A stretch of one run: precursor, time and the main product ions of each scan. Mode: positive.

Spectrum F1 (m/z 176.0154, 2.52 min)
> 70 % at m/z 156.963.
30–70 % at m/z 118.964, 120.939, 120.955, 138.954, 141.100.
10–30 % at m/z 100.956, 110.940, 116.937, 134.939, 135.084, 142.943, 158.963, 159.972.

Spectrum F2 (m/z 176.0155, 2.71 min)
> 70 % at m/z 138.950, 156.964.
30–70 % at m/z 115.966, 133.976.
10–30 % at m/z 88.955, 122.949, 123.950, 136.971, 138.987, 139.943, 140.953, 150.954, 157.961, 158.960.

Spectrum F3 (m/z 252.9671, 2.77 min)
> 70 % at m/z 198.927, 216.942, 234.956.
30–70 % at m/z 175.148, 175.917, 180.923, 183.913, 186.924, 218.934, 223.032, 233.967, 235.935.
10–30 % at m/z 133.969, 200.926.

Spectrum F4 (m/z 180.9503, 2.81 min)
> 70 % at m/z 140.956.
30–70 % at m/z 95.973, 97.970, 112.957, 114.950, 120.981, 124.067, 125.988, 128.952, 137.975, 139.929, 144.987, 158.037, 164.969.

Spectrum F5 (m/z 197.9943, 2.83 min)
> 70 % at m/z 138.950, 174.971.
30–70 % at m/z 102.139, 106.989, 117.964, 123.983, 134.941, 139.951, 140.950, 156.993, 157.959, 158.974, 175.973.
10–30 % at m/z 159.967.

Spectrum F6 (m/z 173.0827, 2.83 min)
> 70 % at m/z 138.952.
30–70 % at m/z 110.007, 116.932, 117.944, 120.955, 134.943, 135.939, 136.925, 156.963, 157.955.
10–30 % at m/z 159.092, 160.060.

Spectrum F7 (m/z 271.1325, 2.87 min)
> 70 % at m/z 213.942.
30–70 % at m/z 109.013, 112.033, 134.011, 152.956, 156.888, 183.142, 197.902, 201.073, 201.884, 209.978, 218.940, 219.911, 234.946.

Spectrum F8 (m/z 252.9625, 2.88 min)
> 70 % at m/z 234.954.
30–70 % at m/z 120.917, 154.034, 198.919, 198.925, 216.931.
10–30 % at m/z 116.932, 139.071, 159.001, 178.932, 184.907, 194.912, 199.927, 218.935.

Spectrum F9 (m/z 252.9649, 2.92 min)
> 70 % at m/z 216.940, 234.954.
30–70 % at m/z 115.964, 133.034, 137.058, 158.929, 161.913, 164.985, 176.941, 183.913, 187.210, 191.945, 198.924, 217.928.

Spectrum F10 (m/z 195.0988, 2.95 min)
> 70 % at m/z 138.951.
30–70 % at m/z 105.070, 120.952, 121.088, 154.992, 156.955, 164.997, 174.967.
10–30 % at m/z 116.928, 122.954, 134.941, 153.030, 157.987, 178.807.

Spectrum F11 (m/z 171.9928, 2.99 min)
> 70 % at m/z 134.944, 138.956.
30–70 % at m/z 88.956, 90.902, 106.064, 112.906, 115.063, 116.930, 120.950, 135.013, 152.952, 156.965.
≤ 10 % at m/z 120.005.

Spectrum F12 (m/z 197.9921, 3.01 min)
> 70 % at m/z 156.962.
30–70 % at m/z 132.124, 138.953, 146.975, 177.988.
10–30 % at m/z 117.981, 123.947, 130.959, 139.076, 140.945, 148.944, 157.961, 174.977, 192.974.

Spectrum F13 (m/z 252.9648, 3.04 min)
> 70 % at m/z 198.926, 216.940.
30–70 % at m/z 116.930, 130.009, 136.049, 144.905, 158.931, 180.956, 182.907, 191.942, 200.997, 231.081, 234.954, 235.950.

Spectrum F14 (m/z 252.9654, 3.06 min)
> 70 % at m/z 198.927.
30–70 % at m/z 106.960, 134.950, 170.956, 174.974, 192.947, 208.927, 216.937, 234.944, 252.967.
10–30 % at m/z 128.938, 159.974, 166.931, 204.941.

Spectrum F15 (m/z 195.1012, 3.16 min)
> 70 % at m/z 174.974.
30–70 % at m/z 98.974, 101.950, 133.962, 135.052, 138.949, 138.964, 140.951, 156.961, 171.010, 172.968, 181.958.
10–30 % at m/z 106.997, 119.092.

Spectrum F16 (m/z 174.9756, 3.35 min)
> 70 % at m/z 156.960.
30–70 % at m/z 116.930, 117.051, 136.944, 138.962, 158.965, 174.972.
10–30 % at m/z 120.954, 126.966, 129.067, 138.952, 139.960, 150.952, 166.027.

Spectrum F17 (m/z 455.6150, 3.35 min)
> 70 % at m/z 152.056.
30–70 % at m/z 136.061, 307.717, 413.272.
10–30 % at m/z 216.092, 217.097, 271.122, 280.923, 322.127, 345.058, 383.994, 384.872, 385.884, 401.821.

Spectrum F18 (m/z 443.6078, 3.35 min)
> 70 % at m/z 127.047, 152.059.
30–70 % at m/z 101.072, 112.049, 116.071, 136.061, 142.945, 161.059, 217.094, 333.859, 351.416, 352.167, 363.362, 373.836.

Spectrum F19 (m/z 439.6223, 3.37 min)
> 70 % at m/z 136.063, 152.057.
30–70 % at m/z 115.082, 197.111, 207.081, 244.162, 254.146, 283.806, 284.037, 345.058, 362.827, 382.879, 421.163, 425.011.

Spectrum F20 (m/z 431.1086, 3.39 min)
> 70 % at m/z 112.052, 152.057.
30–70 % at m/z 114.056, 136.059, 157.135, 232.081, 305.128, 348.040, 356.843.
10–30 % at m/z 153.065, 161.059, 345.050, 348.947, 358.877.

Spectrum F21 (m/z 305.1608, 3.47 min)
> 70 % at m/z 129.098, 136.072, 189.000, 189.085, 202.937, 211.142, 234.126, 248.149, 257.926, 265.742, 267.123, 267.155, 272.168, 274.921.

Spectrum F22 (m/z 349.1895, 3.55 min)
> 70 % at m/z 99.047, 105.068, 131.089, 139.048, 185.124, 195.913, 202.900, 204.921, 263.918.
30–70 % at m/z 160.004, 291.893, 299.883, 307.877, 323.170.

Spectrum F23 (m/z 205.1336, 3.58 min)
> 70 % at m/z 134.941.
30–70 % at m/z 104.954, 115.055, 116.954, 120.950, 121.068, 138.964, 145.008, 148.109, 157.947, 173.930, 174.987, 184.968, 193.957.

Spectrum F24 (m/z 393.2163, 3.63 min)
> 70 % at m/z 393.211.
10–30 % at m/z 149.020, 185.127, 203.988, 207.112, 229.119, 233.070, 236.055, 280.850, 307.138, 309.171, 309.900, 330.171, 345.195.

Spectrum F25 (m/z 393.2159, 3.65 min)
> 70 % at m/z 393.214.
30–70 % at m/z 98.097, 129.099, 132.106, 138.024, 149.023, 150.024, 164.918, 200.980, 205.010, 318.366, 338.271, 359.884, 373.840.

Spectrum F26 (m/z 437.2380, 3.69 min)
> 70 % at m/z 437.234.
10–30 % at m/z 122.032, 143.116, 167.108, 221.131, 249.095, 298.865, 309.101, 312.153, 339.916, 341.069, 350.846, 360.836, 376.350.

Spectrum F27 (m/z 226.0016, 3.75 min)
> 70 % at m/z 138.967, 156.975, 170.068.
30–70 % at m/z 49.015, 105.064, 118.936, 133.105, 139.032, 147.954, 163.923, 166.958, 174.986, 192.991, 210.093.

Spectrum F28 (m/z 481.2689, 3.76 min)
> 70 % at m/z 481.262.
10–30 % at m/z 147.120, 404.499.
≤ 10 % at m/z 97.100, 138.059, 187.011, 311.123, 362.350, 372.279, 397.857, 426.399, 461.151, 473.819, 474.803.

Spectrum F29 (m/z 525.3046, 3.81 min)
> 70 % at m/z 109.063, 248.050, 249.116, 279.131, 297.191, 322.838, 338.838, 354.831, 369.401, 377.814, 407.812, 522.602.
30–70 % at m/z 261.145, 402.109.

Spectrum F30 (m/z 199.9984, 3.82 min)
> 70 % at m/z 158.968.
30–70 % at m/z 100.116, 138.950, 174.977.
10–30 % at m/z 100.954, 120.952, 121.953, 122.948, 136.955, 138.969, 145.092, 156.900, 156.962, 175.967.

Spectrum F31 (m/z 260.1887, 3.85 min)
> 70 % at m/z 198.926.
30–70 % at m/z 120.079, 131.925, 132.992, 143.877, 161.104, 163.076, 203.153, 214.102, 218.938, 220.933, 226.916, 234.952, 252.949.

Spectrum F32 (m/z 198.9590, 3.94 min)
> 70 % at m/z 120.954, 138.952, 140.957, 156.968, 174.983.
30–70 % at m/z 116.941, 120.937, 134.946, 139.950, 143.083, 152.951, 154.947, 158.969, 168.966.

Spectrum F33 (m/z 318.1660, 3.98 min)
> 70 % at m/z 205.129.
30–70 % at m/z 140.076, 143.114, 158.906, 180.113, 183.144, 184.099, 242.864, 266.892, 266.918, 267.120, 274.918, 292.932, 316.193.

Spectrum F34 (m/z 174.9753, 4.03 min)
> 70 % at m/z 120.950, 140.963, 156.961.
30–70 % at m/z 68.894, 94.896, 105.949, 122.947, 124.971, 138.955, 154.964, 158.961, 172.955, 172.989.
10–30 % at m/z 127.013.

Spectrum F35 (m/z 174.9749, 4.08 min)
> 70 % at m/z 156.965.
30–70 % at m/z 97.961, 101.948, 115.059, 120.939, 122.950, 134.941, 135.094, 138.950, 148.951, 157.967, 158.954, 158.973, 168.922.

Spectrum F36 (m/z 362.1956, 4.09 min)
> 70 % at m/z 97.078, 154.081, 177.119, 205.124, 211.070, 270.933, 275.998, 278.826, 281.214, 319.881, 320.208, 324.303, 352.171, 359.685.

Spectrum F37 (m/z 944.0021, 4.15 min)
> 70 % at m/z 239.085, 659.720, 728.711.
30–70 % at m/z 181.076, 477.244, 699.350, 754.624, 785.832, 810.091, 882.969.
10–30 % at m/z 866.528, 886.598, 893.028.
≤ 10 % at m/z 566.909.

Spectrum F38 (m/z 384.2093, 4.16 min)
> 70 % at m/z 205.131.
30–70 % at m/z 178.120, 206.134, 271.122, 362.839.
10–30 % at m/z 102.066, 156.141, 183.147, 195.190, 251.121, 262.956, 282.871, 295.195, 361.278.

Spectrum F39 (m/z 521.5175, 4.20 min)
> 70 % at m/z 95.011, 145.097, 177.116, 213.960, 217.030, 225.040, 308.168, 312.122, 322.023, 386.475, 388.924, 437.186, 471.989, 479.983.

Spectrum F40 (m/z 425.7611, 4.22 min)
> 70 % at m/z 152.947, 177.113, 213.084, 234.897, 259.050, 297.848, 300.081, 300.947, 325.174, 365.864, 368.862, 371.846, 375.837, 411.127.

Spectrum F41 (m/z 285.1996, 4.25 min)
> 70 % at m/z 285.195.
10–30 % at m/z 102.051, 185.116, 192.144, 195.936, 198.912, 213.922, 221.096, 225.151, 229.134, 240.167, 241.183, 249.906, 268.154.

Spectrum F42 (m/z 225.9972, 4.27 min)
> 70 % at m/z 138.962.
30–70 % at m/z 101.892, 115.964, 116.971, 120.951, 127.004, 134.938, 140.977, 148.949, 150.092, 156.974, 166.965, 193.933, 210.128.

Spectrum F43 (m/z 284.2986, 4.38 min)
> 70 % at m/z 121.099, 145.068, 170.951, 172.058, 192.110, 223.157, 226.931.
30–70 % at m/z 140.144, 150.093, 178.102, 197.066, 226.125, 234.940, 254.203.

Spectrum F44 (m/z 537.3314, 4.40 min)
> 70 % at m/z 537.325.
30–70 % at m/z 177.110, 187.008, 197.150, 244.175, 353.801, 354.919, 358.802, 384.337, 384.860, 404.851, 411.328, 465.469, 535.304.

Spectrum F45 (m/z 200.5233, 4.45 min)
> 70 % at m/z 176.977.
30–70 % at m/z 106.993, 128.954, 129.909, 130.086, 134.075, 138.954, 140.965, 143.085, 152.951, 155.105, 175.970, 194.984, 196.907.

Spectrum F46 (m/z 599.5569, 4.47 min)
> 70 % at m/z 110.069, 120.082, 140.146, 326.175, 347.220, 433.045, 450.873, 514.655, 576.602.
30–70 % at m/z 119.081, 479.389, 501.274, 503.219, 504.287.

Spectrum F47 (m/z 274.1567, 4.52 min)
> 70 % at m/z 102.055, 135.077, 146.094, 191.945, 196.148, 198.118, 212.918, 228.066, 234.946, 251.150, 252.964.
30–70 % at m/z 127.036, 216.945, 244.119.

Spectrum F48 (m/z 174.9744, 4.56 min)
> 70 % at m/z 156.963, 174.973.
30–70 % at m/z 105.068, 113.004, 114.085, 120.941, 124.956, 128.106, 138.956, 139.951, 140.951, 149.944, 160.973.
10–30 % at m/z 95.088.

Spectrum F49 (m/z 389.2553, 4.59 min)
> 70 % at m/z 387.229.
10–30 % at m/z 149.027, 150.022, 224.921, 243.879, 248.953, 254.902, 301.859, 313.065, 316.879, 318.902, 330.399, 334.372, 353.865.

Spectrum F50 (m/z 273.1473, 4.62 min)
> 70 % at m/z 176.142.
30–70 % at m/z 117.070, 122.104, 133.931, 135.057, 161.112, 181.991, 185.118, 217.952, 223.943, 234.951, 243.140, 245.107, 269.912.

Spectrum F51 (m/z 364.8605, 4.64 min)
> 70 % at m/z 140.146.
30–70 % at m/z 120.061, 133.064, 136.053, 148.044, 153.107, 191.061, 231.869, 241.068, 276.865, 290.919, 310.966, 338.315, 347.284.

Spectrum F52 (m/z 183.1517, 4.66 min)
> 70 % at m/z 116.969, 156.973.
30–70 % at m/z 89.950, 98.961, 100.928, 103.972, 104.957, 105.001, 120.955, 134.943, 152.954, 174.982, 176.980, 178.070.

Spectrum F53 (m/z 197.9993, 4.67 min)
> 70 % at m/z 158.968, 174.970.
30–70 % at m/z 54.940, 116.928, 118.966, 120.946, 121.946, 127.009, 131.099, 134.941, 138.953, 150.951, 156.962, 157.960.

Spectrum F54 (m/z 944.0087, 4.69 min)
> 70 % at m/z 943.997.
30–70 % at m/z 259.136, 613.064, 689.176, 689.307, 699.176, 839.620, 935.002.
10–30 % at m/z 704.629, 806.651, 808.003, 831.589, 887.304, 922.029.

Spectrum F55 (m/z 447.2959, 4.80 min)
> 70 % at m/z 447.292.
10–30 % at m/z 143.081, 158.084, 164.073, 184.099, 250.082, 281.066, 289.880, 320.827, 333.168, 376.855, 383.468, 410.840, 435.867.

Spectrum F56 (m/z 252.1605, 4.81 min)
> 70 % at m/z 234.947.
30–70 % at m/z 54.016, 120.080, 145.071, 148.090, 155.088, 165.093, 167.077, 168.911, 190.926, 195.126, 211.081, 212.965, 232.903.

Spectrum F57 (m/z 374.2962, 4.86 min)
> 70 % at m/z 111.087, 169.966, 207.098, 211.095, 249.937, 258.130, 292.826, 292.918, 315.120, 363.138.
30–70 % at m/z 125.058, 210.887, 263.133, 336.869.

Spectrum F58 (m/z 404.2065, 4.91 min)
> 70 % at m/z 301.135.
30–70 % at m/z 127.031.
10–30 % at m/z 132.083, 172.121, 178.126, 199.074, 203.068, 283.756, 284.121, 308.867, 310.892, 325.906, 337.897, 371.162.

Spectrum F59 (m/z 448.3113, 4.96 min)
> 70 % at m/z 141.971, 217.881, 282.132, 412.281.
30–70 % at m/z 215.181, 227.186, 243.044, 255.173, 263.124, 263.182, 290.033, 307.250, 319.245, 373.782.

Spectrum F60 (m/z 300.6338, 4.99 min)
> 70 % at m/z 104.997, 113.988, 168.054, 191.107, 194.907, 208.938, 220.755, 235.117, 242.901, 244.125, 246.125, 260.918, 261.937, 262.150.

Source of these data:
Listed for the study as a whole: Acropora, Porites
Acquired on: maXis
Run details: method: maXis qTOF positive mode; setting: Malden island; transect sample: B; extract: 70% methanol; material: coral or algae tissue disc
Data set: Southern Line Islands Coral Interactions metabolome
